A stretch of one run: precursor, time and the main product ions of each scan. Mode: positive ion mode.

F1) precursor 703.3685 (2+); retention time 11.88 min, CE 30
429.118 490
385.092 342
237.076 318
221.138 194
206.057 609
193.050 561
177.112 413
149.023 316
133.086 999
110.036 602

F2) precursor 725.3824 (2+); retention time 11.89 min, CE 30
429.118 467
385.092 400
237.076 316
206.058 636
193.050 644
184.044 236
177.112 411
149.023 397
133.086 999
110.036 579

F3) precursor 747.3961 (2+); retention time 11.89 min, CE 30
429.118 550
385.092 408
237.076 315
206.058 706
193.050 686
184.044 264
177.112 430
149.023 382
133.086 999
110.036 604

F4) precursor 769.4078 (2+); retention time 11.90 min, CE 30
429.118 461
385.092 409
237.076 270
206.057 784
193.050 555
184.044 258
177.112 466
149.023 308
133.086 999
110.036 451

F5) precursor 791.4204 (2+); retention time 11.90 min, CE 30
429.118 437
385.092 405
237.076 258
206.057 707
193.049 537
184.044 275
177.112 453
149.023 304
133.086 999
110.036 490

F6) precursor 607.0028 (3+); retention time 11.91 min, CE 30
429.118 200
385.092 239
237.076 184
206.559 235
206.057 999
193.049 457
184.044 294
177.112 294
149.023 236
133.086 621

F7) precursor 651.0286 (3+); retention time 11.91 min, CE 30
429.118 241
385.092 281
237.076 224
221.139 169
206.559 263
206.058 999
193.050 483
184.044 334
177.112 357
149.023 214

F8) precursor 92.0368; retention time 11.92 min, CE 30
89.002 483
61.928 134
59.931 183
52.019 999

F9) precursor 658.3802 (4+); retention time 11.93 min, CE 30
473.145 103
429.118 171
385.092 207
281.102 98
237.076 161
221.139 165
206.559 222
206.058 999
193.050 336
184.044 280

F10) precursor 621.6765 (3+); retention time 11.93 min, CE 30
429.119 129
385.092 188
206.559 223
206.058 999
193.050 283
184.044 318
177.112 235
162.031 114
149.023 150
133.086 466

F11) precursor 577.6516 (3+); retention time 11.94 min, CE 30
385.092 176
221.139 92
206.559 234
206.058 999
193.050 222
184.044 304
177.112 219
162.031 99
149.023 137
133.086 478

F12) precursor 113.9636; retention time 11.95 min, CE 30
97.914 269
97.422 778
93.405 285
67.945 999
67.941 954
54.667 248

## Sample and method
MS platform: Thermo Scientific Q Exactive Plus
Accession: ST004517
